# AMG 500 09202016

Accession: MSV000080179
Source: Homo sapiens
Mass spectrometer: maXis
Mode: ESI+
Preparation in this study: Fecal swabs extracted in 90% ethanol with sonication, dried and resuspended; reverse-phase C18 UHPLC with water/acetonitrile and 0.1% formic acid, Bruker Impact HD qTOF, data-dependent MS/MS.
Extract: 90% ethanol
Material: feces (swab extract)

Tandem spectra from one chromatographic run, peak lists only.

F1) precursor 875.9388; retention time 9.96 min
data = {283.3340: 999, 311.3719: 928, 284.3393: 229, 312.3776: 133, 872.7823: 27, 593.4230: 25, 461.3482: 25, 285.3362: 24}

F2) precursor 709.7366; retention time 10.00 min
data = {709.7338: 999, 311.3668: 29, 707.7687: 23, 430.4427: 17, 706.7198: 12, 689.8677: 12, 101.1222: 11, 706.9009: 10, 584.6678: 10, 107.1112: 9, 158.1628: 9, 111.1460: 8, 283.0089: 8, 692.7310: 8}

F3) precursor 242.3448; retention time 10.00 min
data = {242.3427: 999, 85.1226: 143, 206.6618: 53}

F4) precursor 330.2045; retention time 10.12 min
data = {207.1268: 999, 165.1138: 802, 282.8832: 439, 124.0847: 380, 148.0866: 297, 189.1137: 165, 226.8945: 117, 149.0827: 115, 255.8921: 115, 252.9080: 110, 254.8952: 93, 131.9750: 83, 203.8836: 83, 323.8080: 83}

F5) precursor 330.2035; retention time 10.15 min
data = {226.8944: 999, 282.8825: 930, 284.8846: 442, 207.1255: 315, 165.1099: 191, 124.0851: 185, 264.8724: 171, 190.8719: 147, 208.8828: 121, 204.8860: 115, 222.8971: 97, 230.1415: 89, 189.0072: 88, 254.8898: 88}

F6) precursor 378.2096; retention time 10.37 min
data = {355.1945: 999, 335.1669: 582, 356.1989: 306, 314.8534: 173, 336.1739: 163, 331.1381: 150, 152.9974: 140, 333.1461: 124, 353.1764: 108, 256.0695: 98, 353.8393: 98, 187.0065: 94, 90.9456: 91, 179.0500: 91}

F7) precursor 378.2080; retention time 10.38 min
data = {355.1925: 999, 335.1628: 368, 356.1991: 261, 333.1450: 135, 353.1754: 120, 314.8561: 113, 353.2009: 113, 184.9920: 107, 337.1890: 102, 255.0700: 86, 331.8375: 86, 203.0551: 85, 304.8696: 85, 129.9691: 73}

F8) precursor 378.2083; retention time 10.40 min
data = {355.1931: 999, 356.1947: 560, 335.1688: 448, 353.1741: 290, 333.1559: 232, 337.1796: 207, 354.1995: 196, 173.9944: 140, 134.9851: 139, 336.1647: 125, 138.9824: 116, 79.9092: 104, 165.0365: 103, 351.1796: 101}

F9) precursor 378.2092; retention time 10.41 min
data = {355.1904: 999, 335.1656: 648, 356.1970: 296, 314.8513: 269, 165.0352: 266, 337.1835: 249, 354.1770: 230, 375.2172: 221, 333.1433: 219, 336.1699: 194, 351.1582: 191, 315.8538: 180, 331.8189: 177, 214.0459: 163}

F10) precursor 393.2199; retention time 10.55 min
data = {347.1882: 999, 365.1987: 560, 327.1607: 309, 149.0252: 302, 151.0205: 245, 345.1943: 228, 307.1400: 208, 336.1656: 201, 155.9905: 198, 325.1556: 194, 348.1797: 194, 354.1808: 188, 329.1713: 181, 210.9213: 154}

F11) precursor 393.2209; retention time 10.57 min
data = {329.1778: 999, 347.1877: 921, 365.1945: 614, 149.0230: 487, 270.0946: 458, 307.1340: 443, 348.1985: 424, 325.1441: 390, 269.0813: 370, 255.0723: 312, 261.1827: 283, 353.8036: 253, 386.8372: 253, 335.1616: 249}

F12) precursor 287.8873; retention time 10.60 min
data = {226.8967: 999, 282.8863: 486, 208.8821: 171, 264.8632: 144, 254.8873: 131, 128.8741: 119, 188.8714: 112, 272.9179: 104, 214.8927: 99, 263.8978: 99, 267.9281: 94, 270.9089: 94, 209.8822: 92, 224.8990: 89}

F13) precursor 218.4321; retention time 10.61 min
data = {113.9569: 999, 90.9499: 918, 114.9714: 892, 173.0159: 892, 143.0857: 837, 198.8834: 837, 150.9988: 810, 167.9719: 783, 175.9730: 756, 192.9623: 675, 131.9738: 648, 132.0021: 567, 100.9420: 540, 176.9825: 351}

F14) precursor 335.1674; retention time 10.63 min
data = {335.1664: 999, 282.8857: 419, 333.1521: 348, 208.8886: 278, 227.8931: 274, 134.9882: 261, 314.3238: 228, 159.9779: 216, 293.0469: 216, 269.0867: 195, 289.0896: 191, 215.9055: 182, 309.8663: 178, 153.1102: 174}

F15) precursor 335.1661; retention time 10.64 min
data = {335.1685: 999, 333.1476: 375, 226.8946: 228, 289.8816: 208, 323.3628: 188, 197.8910: 181, 240.0694: 181, 269.0842: 181, 291.8726: 170, 208.8839: 164, 239.7959: 153, 286.8777: 153, 174.9391: 150, 321.8701: 150}

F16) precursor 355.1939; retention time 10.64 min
data = {331.8580: 999, 269.8527: 362, 348.1968: 362, 340.3414: 330, 241.8615: 316, 258.8751: 302, 353.1961: 247, 186.9288: 238, 293.8659: 238, 163.8845: 211, 333.1256: 211, 303.8577: 206, 332.1406: 206, 313.1426: 202}

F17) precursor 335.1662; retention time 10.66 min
data = {335.1683: 999, 226.8936: 480, 269.8584: 329, 309.8736: 303, 333.1385: 291, 258.8644: 250, 166.0079: 193, 159.9775: 185, 179.1857: 182, 215.8821: 174, 294.3565: 174, 283.8940: 170, 296.9040: 170, 282.8857: 166}

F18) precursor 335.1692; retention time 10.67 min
data = {335.1664: 999, 282.8843: 281, 138.9823: 268, 163.0250: 199, 311.3332: 190, 165.9743: 174, 331.1394: 171, 201.8659: 166, 314.1403: 160, 286.8383: 157, 226.8898: 149, 148.8802: 144, 163.9854: 144, 253.8716: 141}

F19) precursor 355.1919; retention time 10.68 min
data = {331.8555: 999, 311.1293: 346, 303.8611: 308, 330.8545: 303, 269.8613: 289, 329.8797: 246, 160.8637: 232, 291.8665: 223, 332.8650: 223, 207.8655: 218, 254.1063: 218, 303.1125: 218, 246.7991: 199, 245.1823: 189}

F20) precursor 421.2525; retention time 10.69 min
data = {375.2184: 999, 355.1949: 729, 337.1820: 451, 356.1938: 392, 393.2280: 292, 353.1787: 263, 331.2110: 248, 377.2126: 211, 140.9978: 196, 357.2033: 196, 190.8757: 192, 271.8596: 189, 318.7857: 181, 367.8726: 181}

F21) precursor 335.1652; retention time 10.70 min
data = {335.1655: 999, 333.1493: 908, 282.8833: 408, 179.0171: 380, 237.0534: 336, 254.8931: 317, 134.9860: 303, 258.8722: 303, 226.8934: 293, 169.9972: 255, 138.9834: 245, 128.9637: 240, 331.1394: 230, 298.3705: 226}

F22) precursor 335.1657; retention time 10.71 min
data = {335.1690: 999, 309.8736: 460, 230.8416: 270, 333.1546: 270, 190.8703: 261, 265.8851: 253, 309.1326: 245, 289.8834: 240, 159.9821: 236, 226.8932: 232, 184.9886: 228, 282.8852: 228, 131.9707: 224, 283.8739: 220}

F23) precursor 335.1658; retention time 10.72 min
data = {335.1644: 999, 226.8927: 778, 333.1512: 663, 227.2001: 442, 253.8831: 340, 310.8791: 314, 282.8785: 261, 95.0854: 248, 264.8766: 239, 285.1312: 239, 262.0886: 234, 140.9987: 230, 271.8524: 221, 310.1143: 221}

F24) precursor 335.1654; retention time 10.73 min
data = {335.1648: 999, 309.8698: 308, 333.1515: 252, 282.8810: 227, 269.0795: 216, 226.8898: 189, 281.8747: 182, 194.0424: 146, 255.0674: 140, 311.3434: 135, 289.8752: 130, 195.1248: 117, 329.1200: 117, 227.1951: 112}

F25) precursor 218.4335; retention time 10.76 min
data = {113.9629: 999, 111.8654: 624, 194.9939: 624, 201.9354: 522, 192.9865: 511, 132.9960: 477, 143.9753: 477, 147.9904: 466, 148.9141: 443, 144.0717: 420, 152.9648: 409, 153.9543: 409, 150.9898: 397, 154.9946: 363}

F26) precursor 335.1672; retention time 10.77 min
data = {335.1674: 999, 314.1484: 265, 333.1539: 252, 266.8610: 220, 281.0987: 182, 150.9831: 175, 226.8959: 175, 225.0555: 156, 243.0741: 153, 314.0400: 150, 249.9237: 144, 213.8884: 140, 305.1082: 134, 313.3661: 134}

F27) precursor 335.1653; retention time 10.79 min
data = {335.1656: 999, 281.8764: 476, 331.1339: 352, 333.1745: 326, 165.9704: 296, 253.8823: 291, 244.0571: 283, 162.8780: 257, 282.8835: 240, 126.9829: 232, 164.9996: 232, 313.3882: 223, 153.0030: 214, 287.8549: 214}

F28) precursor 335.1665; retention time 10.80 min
data = {335.1651: 999, 333.1439: 283, 282.8838: 164, 226.8974: 150, 254.8903: 140, 314.8705: 111, 180.9957: 102, 282.9235: 93, 228.2021: 92, 165.9711: 86, 253.8805: 86, 139.9853: 85, 155.0154: 85, 102.9453: 83}

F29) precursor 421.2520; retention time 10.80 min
data = {355.1932: 999, 375.2189: 715, 357.2112: 512, 335.1676: 433, 376.2314: 322, 393.2269: 266, 356.1938: 243, 353.1820: 231, 394.2428: 199, 354.1881: 168, 381.0152: 168, 331.2173: 158, 351.1596: 158, 151.9917: 149}

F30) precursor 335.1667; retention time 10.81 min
data = {335.1680: 999, 333.1510: 217, 219.8720: 142, 164.9960: 138, 172.9915: 131, 286.8807: 129, 188.0186: 114, 300.8623: 110, 215.0511: 108, 213.8910: 103, 251.0832: 103, 309.8608: 103, 321.3548: 103, 323.9341: 103}

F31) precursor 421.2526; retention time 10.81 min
data = {355.1924: 999, 375.2242: 764, 357.2123: 525, 335.1574: 399, 393.2240: 370, 138.9817: 361, 143.0053: 310, 334.1617: 305, 351.1785: 277, 394.2324: 258, 152.1578: 253, 337.1772: 244, 353.1788: 230, 294.1535: 225}

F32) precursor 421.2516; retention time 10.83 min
data = {375.2148: 999, 355.1953: 856, 357.2102: 679, 393.2335: 327, 335.1680: 320, 140.9986: 271, 356.1925: 268, 109.1036: 198, 337.1815: 198, 256.0666: 188, 336.1828: 178, 353.1710: 174, 370.2952: 174, 333.1462: 171}

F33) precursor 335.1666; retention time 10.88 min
data = {335.1650: 999, 333.1534: 340, 242.8306: 190, 282.8836: 173, 227.1935: 150, 289.8696: 148, 248.8478: 133, 269.0859: 130, 318.7956: 123, 190.8734: 120, 195.8836: 120, 163.0195: 118, 276.7876: 118, 180.0165: 115}

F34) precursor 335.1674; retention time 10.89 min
data = {335.1664: 999, 243.0624: 314, 151.1527: 233, 127.9930: 224, 257.8566: 224, 197.0218: 220, 333.1450: 215, 324.3669: 207, 179.0505: 202, 282.8829: 202, 201.0282: 198, 149.0021: 194, 156.9953: 190, 226.8914: 190}

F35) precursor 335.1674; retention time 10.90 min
data = {335.1645: 999, 282.8763: 390, 152.9977: 335, 162.8760: 249, 333.1596: 234, 113.9784: 231, 184.9875: 224, 310.9221: 224, 179.0094: 191, 197.0282: 180, 281.0978: 177, 133.0833: 173, 165.9773: 170, 223.0282: 155}

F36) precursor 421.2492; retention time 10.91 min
data = {375.2179: 999, 355.1972: 664, 357.2131: 361, 393.2368: 343, 337.1791: 312, 331.1288: 308, 393.2091: 268, 336.1771: 254, 335.1584: 227, 151.0131: 219, 354.1829: 219, 331.2241: 214, 325.8598: 210, 310.8467: 201}

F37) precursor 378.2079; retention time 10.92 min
data = {355.1920: 999, 335.1673: 340, 353.1750: 195, 337.1805: 145, 356.1867: 110, 338.1873: 90, 165.0004: 78, 333.1622: 77, 201.0265: 71, 193.0669: 69, 215.0412: 67, 155.0173: 63, 151.0203: 62, 351.1622: 57}

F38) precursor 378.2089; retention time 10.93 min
data = {355.1918: 999, 335.1679: 289, 356.1951: 240, 353.1775: 199, 337.1811: 139, 336.1739: 137, 354.1939: 101, 314.8577: 95, 127.9886: 86, 333.1675: 78, 172.9872: 67, 276.8800: 65, 238.0672: 61, 201.0261: 60}

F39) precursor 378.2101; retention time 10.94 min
data = {355.1931: 999, 335.1691: 287, 336.1710: 213, 356.1933: 188, 333.1549: 107, 337.1769: 97, 180.9948: 85, 332.8663: 76, 354.1786: 76, 353.1939: 57, 338.1853: 57, 331.1340: 55, 356.1588: 54, 351.1818: 51}

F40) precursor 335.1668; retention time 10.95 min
data = {335.1673: 999, 333.1477: 313, 155.0130: 247, 226.8955: 210, 163.0146: 164, 204.0392: 138, 147.9809: 132, 113.9721: 129, 84.9564: 121, 127.9919: 118, 187.0023: 115, 253.8792: 112, 309.8890: 112, 151.9924: 109}

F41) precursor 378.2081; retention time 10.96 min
data = {355.1919: 999, 335.1669: 321, 356.1941: 260, 353.1805: 183, 337.1875: 156, 333.1711: 110, 354.1800: 73, 314.8490: 66, 351.1693: 59, 336.1698: 58, 357.2002: 52, 188.0246: 42, 353.8440: 42, 281.1123: 35}

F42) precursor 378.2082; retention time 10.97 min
data = {355.1921: 999, 335.1674: 485, 353.1818: 270, 356.1974: 225, 337.1775: 215, 333.1730: 99, 336.1724: 95, 314.8542: 64, 126.9860: 60, 332.8625: 59, 354.2009: 58, 351.1636: 57, 334.8529: 54, 357.1902: 50}

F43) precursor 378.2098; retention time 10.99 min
data = {355.1948: 999, 335.1696: 511, 356.1987: 318, 337.1838: 259, 336.1689: 175, 353.1757: 165, 334.1719: 106, 155.0177: 101, 279.1060: 100, 199.0103: 90, 353.1326: 90, 146.9909: 89, 333.1512: 89, 255.0684: 84}

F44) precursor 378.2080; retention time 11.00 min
data = {355.1931: 999, 335.1647: 345, 356.1954: 261, 353.1770: 95, 336.1702: 92, 357.2023: 79, 337.1780: 70, 181.0004: 58, 354.1820: 44, 241.0520: 43, 378.2102: 43, 332.8664: 42, 213.0436: 38, 162.9685: 37}

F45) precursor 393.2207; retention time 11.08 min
data = {347.1866: 999, 365.1903: 526, 329.1744: 446, 149.0204: 321, 348.1920: 270, 141.0001: 247, 325.1466: 226, 371.1937: 208, 151.0221: 181, 257.0970: 178, 345.1964: 152, 174.9935: 137, 166.0431: 134, 363.2451: 134}

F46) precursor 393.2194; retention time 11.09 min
data = {347.1891: 999, 365.1954: 345, 329.1836: 317, 345.2000: 276, 149.0224: 195, 330.1690: 175, 346.1996: 155, 348.1970: 147, 165.9748: 137, 353.1935: 132, 323.9374: 117, 366.1985: 114, 349.1858: 112, 156.9583: 107}

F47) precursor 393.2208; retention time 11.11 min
data = {347.1860: 999, 329.1775: 602, 348.1958: 460, 193.0682: 349, 305.1145: 338, 325.1505: 328, 365.1982: 306, 149.0228: 291, 244.9704: 285, 305.1485: 254, 380.8830: 254, 130.9437: 238, 173.9948: 238, 162.9876: 232}

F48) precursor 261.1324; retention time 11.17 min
data = {261.1299: 999, 236.8899: 206, 186.9367: 183, 201.9190: 170, 84.9594: 147, 162.9277: 142, 196.9037: 142, 164.9817: 137, 255.9115: 133, 214.7907: 115, 246.8363: 105, 213.9908: 96}

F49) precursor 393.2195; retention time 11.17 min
data = {347.1863: 999, 365.2010: 321, 329.1841: 308, 348.1874: 282, 254.8896: 230, 114.9741: 226, 325.1507: 226, 165.0390: 221, 336.1737: 221, 209.0689: 204, 224.0738: 204, 217.0524: 195, 365.1609: 191, 286.8676: 187}

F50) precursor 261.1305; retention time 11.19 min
data = {261.1304: 999, 166.9822: 220, 199.1777: 135, 181.0379: 112, 83.0588: 110, 195.9676: 107, 139.0143: 105, 164.9875: 100, 159.9648: 95, 259.1100: 95, 202.0138: 89, 207.8696: 84, 211.0142: 82, 242.1234: 77}

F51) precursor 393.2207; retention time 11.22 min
data = {347.1868: 999, 371.1895: 409, 365.1996: 278, 330.1777: 275, 200.8923: 248, 149.0206: 240, 348.1875: 230, 329.1819: 192, 336.1762: 192, 168.0424: 184, 360.0038: 179, 328.1605: 139, 174.9965: 134, 370.2054: 134}

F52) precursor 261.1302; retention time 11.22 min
data = {261.1299: 999, 219.9401: 193, 131.9732: 181, 238.9989: 169, 146.9935: 161, 122.0589: 149, 255.9127: 149, 90.9467: 145, 133.0904: 145, 251.1260: 145, 214.9319: 137, 238.0038: 121, 116.9599: 117, 128.9169: 117}

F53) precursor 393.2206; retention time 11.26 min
data = {149.0223: 999, 347.1889: 896, 365.1970: 845, 329.1713: 394, 371.1793: 371, 371.2148: 371, 228.2032: 338, 134.9914: 305, 366.1967: 296, 349.1904: 282, 178.9730: 272, 352.8771: 267, 307.1421: 225, 311.1788: 221}

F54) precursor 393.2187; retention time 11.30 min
data = {347.1849: 999, 149.0237: 463, 167.0328: 426, 393.2145: 339, 140.9970: 266, 389.2439: 257, 327.1661: 234, 348.1772: 229, 199.1753: 220, 305.1138: 215, 254.8956: 211, 348.8738: 202, 156.9601: 192, 365.2012: 188}

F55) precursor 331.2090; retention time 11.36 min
data = {331.2059: 999, 329.1923: 161, 128.9882: 118, 313.0380: 109, 239.9178: 99, 307.0047: 91, 224.0210: 89, 172.8624: 87, 171.1357: 80, 324.9126: 80, 174.9981: 76, 264.8774: 76, 251.1033: 74, 109.0906: 72}

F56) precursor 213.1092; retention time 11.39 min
data = {213.1110: 999, 131.9289: 274, 149.9400: 165, 163.9969: 127, 195.1232: 127, 147.9404: 123, 137.9641: 120, 85.0822: 116, 189.0062: 95}

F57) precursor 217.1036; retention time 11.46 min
data = {217.1028: 999, 133.9313: 234, 151.9344: 169, 131.0004: 98, 152.9410: 75, 193.9582: 72, 92.8994: 59}

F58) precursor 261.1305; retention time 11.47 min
data = {189.9530: 999, 131.9718: 864, 162.0708: 864, 164.9800: 864, 167.9872: 634, 151.1075: 519, 173.0940: 519, 193.0159: 327}

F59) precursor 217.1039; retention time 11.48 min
data = {217.1040: 999, 151.9349: 169, 173.1008: 130, 133.9234: 94, 144.9819: 68, 166.9431: 39}

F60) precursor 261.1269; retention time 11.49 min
data = {195.9648: 999, 259.1148: 879, 219.0001: 799, 93.0651: 759, 221.9175: 679, 198.0775: 599, 237.9463: 579, 165.9813: 479, 258.8728: 280}

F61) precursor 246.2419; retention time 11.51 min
data = {246.2436: 999, 124.0838: 93, 228.2359: 88, 175.0872: 85, 106.0853: 82, 227.0203: 71, 193.8992: 59}

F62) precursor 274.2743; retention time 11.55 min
data = {274.2772: 999, 256.2617: 138, 230.2574: 109, 129.0732: 106, 105.0722: 102, 155.0811: 96, 245.1878: 90, 111.1141: 67}

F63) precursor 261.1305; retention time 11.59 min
data = {261.1327: 999, 236.8776: 191, 207.1378: 138, 243.2572: 138, 241.8792: 112, 139.0702: 102, 81.0732: 92, 173.1368: 89, 181.1031: 62}

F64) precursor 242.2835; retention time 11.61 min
data = {242.2866: 999, 86.0982: 104, 91.0547: 99, 157.1048: 99, 132.9610: 93, 181.1189: 72, 224.8857: 64}

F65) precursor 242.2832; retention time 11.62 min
data = {242.2861: 999, 198.2343: 79, 173.1300: 60, 231.9013: 56, 127.9706: 37}

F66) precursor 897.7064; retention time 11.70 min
data = {897.6982: 999, 893.7346: 96, 311.2939: 81, 284.2689: 66, 283.2646: 50, 312.2978: 50, 894.7520: 39, 895.6050: 27, 893.7914: 27, 223.1124: 23, 159.1169: 21, 222.1327: 21, 295.9944: 21, 841.1144: 20}

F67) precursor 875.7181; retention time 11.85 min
data = {311.2961: 999, 283.2627: 993, 312.2977: 253, 284.2673: 224, 593.2722: 24}

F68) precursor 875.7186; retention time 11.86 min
data = {283.2636: 999, 311.2949: 998, 312.2978: 227, 284.2672: 189, 313.3076: 46, 327.2931: 29, 872.5771: 24}

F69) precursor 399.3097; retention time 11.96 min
data = {399.3058: 999, 110.1004: 126, 133.1011: 126, 397.2666: 123, 315.2176: 118, 155.0086: 112, 215.1813: 112, 299.1540: 109, 191.1786: 100, 109.0986: 98, 149.1307: 95, 192.9359: 95, 336.3318: 92, 338.3368: 92}

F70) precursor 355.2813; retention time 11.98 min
data = {355.2819: 999, 184.0734: 98, 308.8149: 81, 213.1437: 74, 339.2930: 71, 245.1485: 69, 123.1199: 67, 329.8489: 67, 153.1260: 66, 314.2983: 66, 253.2086: 64, 123.0790: 62, 130.0935: 62, 214.8790: 61}

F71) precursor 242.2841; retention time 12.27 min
data = {242.2811: 999, 238.8813: 87, 210.9236: 76, 78.9431: 74, 226.0461: 72, 181.1535: 70, 85.1003: 52, 176.9568: 46, 218.9724: 44, 231.9019: 44}

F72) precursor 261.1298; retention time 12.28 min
data = {261.1323: 999, 236.8743: 163, 117.0699: 123, 257.0602: 92, 259.1729: 92, 140.0725: 83, 210.9046: 71, 237.8031: 52, 241.1156: 49}

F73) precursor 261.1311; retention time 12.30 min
data = {261.1317: 999, 232.0903: 98, 200.1543: 79, 243.1962: 76, 183.9139: 65, 226.9005: 65, 149.1205: 57, 153.9343: 57, 233.9101: 57, 254.8812: 57, 208.8807: 55, 259.2129: 55, 249.9034: 28}

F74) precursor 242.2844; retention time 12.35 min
data = {242.2852: 999, 85.0998: 134, 169.0827: 73, 135.1199: 57, 90.9488: 54, 133.9683: 51, 185.1200: 49, 178.9565: 48, 205.1961: 41, 219.8677: 41, 129.1014: 37}

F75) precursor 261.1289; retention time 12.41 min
data = {261.1303: 999, 249.9057: 104, 165.9088: 94, 165.1268: 87, 255.8992: 87, 241.8756: 82, 244.9373: 82, 115.0534: 67, 237.9452: 62, 197.9225: 50}

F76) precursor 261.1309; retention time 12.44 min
data = {261.1281: 999, 175.2251: 162, 236.9518: 109, 171.0538: 103, 145.0697: 100, 187.0070: 97, 236.8722: 71, 244.1171: 65, 250.9153: 59, 213.8962: 53}

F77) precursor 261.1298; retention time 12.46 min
data = {261.1307: 999, 249.9110: 159, 180.0906: 129, 259.1125: 87, 97.0987: 66, 147.0601: 54, 226.8871: 54}

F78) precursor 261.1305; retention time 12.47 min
data = {261.1334: 999, 102.0688: 145, 226.8893: 135, 208.9007: 96, 236.8774: 96, 91.0553: 80, 192.1159: 80, 235.0916: 80, 257.1472: 76, 202.1674: 73, 227.9257: 71, 202.8851: 69, 254.9146: 62, 255.8960: 62}

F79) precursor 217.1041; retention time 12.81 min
data = {217.1046: 999, 196.9797: 239, 151.9343: 201, 214.1201: 201, 133.9282: 192, 192.9617: 188, 112.9915: 179, 193.9352: 166, 156.9843: 162, 113.9598: 158, 193.9967: 158, 123.9600: 149, 153.9458: 145, 135.1132: 137}

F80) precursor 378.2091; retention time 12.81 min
data = {355.1900: 999, 335.1659: 533, 353.1843: 336, 337.1800: 273, 338.1842: 246, 269.0802: 237, 297.2803: 220, 331.2131: 211, 211.0701: 197, 222.0785: 197, 295.9503: 188, 361.8275: 188, 227.2055: 179, 147.9723: 175}

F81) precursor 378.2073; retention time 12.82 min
data = {355.1929: 999, 335.1720: 460, 356.2003: 365, 353.1832: 279, 342.3915: 237, 337.1830: 174, 163.0277: 164, 348.0643: 161, 205.0287: 151, 178.0062: 148, 332.2180: 138, 226.8955: 131, 336.1475: 128, 85.0364: 125}

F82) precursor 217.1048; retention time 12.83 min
data = {217.1040: 999, 116.9741: 158, 211.0482: 107, 176.0764: 104, 172.9845: 100, 211.0060: 100, 137.9665: 97, 154.9855: 85, 131.9754: 82, 157.0091: 76, 210.9205: 67, 193.9698: 55}

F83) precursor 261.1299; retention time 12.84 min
data = {261.1288: 999, 235.8927: 166, 207.8965: 133, 103.0218: 127, 244.8966: 124, 151.0280: 121, 173.0806: 121, 213.9381: 118, 236.8927: 118, 192.9821: 115, 166.9095: 112, 244.1696: 112, 254.8963: 103, 154.9571: 75}

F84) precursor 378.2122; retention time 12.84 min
data = {355.1908: 999, 335.1669: 613, 337.1800: 480, 334.1585: 440, 210.9241: 351, 227.2009: 336, 336.1694: 331, 366.7151: 282, 164.9996: 272, 183.8698: 252, 353.1859: 242, 318.8783: 223, 356.1872: 223, 165.0403: 218}

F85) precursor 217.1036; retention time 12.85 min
data = {217.1033: 999, 180.1410: 148, 121.9882: 128, 90.9479: 116, 169.9288: 112, 92.8955: 96, 151.9402: 92, 169.9472: 88, 122.0410: 56, 118.9392: 44}

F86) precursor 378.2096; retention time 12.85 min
data = {355.1910: 999, 335.1655: 479, 337.1805: 345, 356.1993: 340, 241.0712: 175, 134.9861: 150, 163.0183: 142, 220.9027: 137, 315.1461: 137, 333.1583: 137, 310.9191: 132, 141.0005: 129, 353.8775: 127, 305.0863: 122}

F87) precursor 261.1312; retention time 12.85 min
data = {222.9158: 999, 177.0234: 893, 205.9505: 893, 202.0172: 829, 218.0182: 808, 162.9827: 786, 155.9729: 723, 233.7957: 701, 143.0452: 680, 208.8837: 680, 229.1227: 616, 172.9549: 574, 188.0433: 553, 201.0707: 489}

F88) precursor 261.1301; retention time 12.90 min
data = {261.1325: 999, 232.9034: 212, 178.1088: 193, 214.9320: 185, 249.9141: 169, 211.8578: 153, 184.9039: 138, 118.9370: 122, 238.0079: 122, 143.0490: 118, 178.9952: 114, 198.0953: 114, 168.9193: 110, 213.9706: 106}

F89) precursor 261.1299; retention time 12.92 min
data = {261.1324: 999, 255.9249: 181, 113.9656: 124, 191.9830: 113, 225.0737: 98, 237.9528: 92, 95.0838: 87, 137.0947: 87, 201.9157: 83, 199.1399: 76, 238.0025: 76, 259.1641: 70, 84.9572: 68, 238.9451: 68}

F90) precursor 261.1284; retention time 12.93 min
data = {261.1294: 999, 236.8943: 122, 151.9856: 93, 177.0080: 93, 185.0978: 93, 127.0385: 85, 247.9560: 83, 123.1152: 80, 147.9561: 80, 243.2107: 80, 166.9822: 78, 214.9299: 68, 219.9369: 66, 241.2366: 66}

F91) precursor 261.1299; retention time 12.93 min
data = {261.1291: 999, 192.8915: 101, 154.9422: 92, 213.9781: 89, 116.9649: 87, 168.9953: 80, 143.8823: 73, 133.8789: 71, 181.0304: 71, 190.8661: 69, 179.9669: 64, 120.0314: 62, 218.9670: 60, 130.9920: 55}
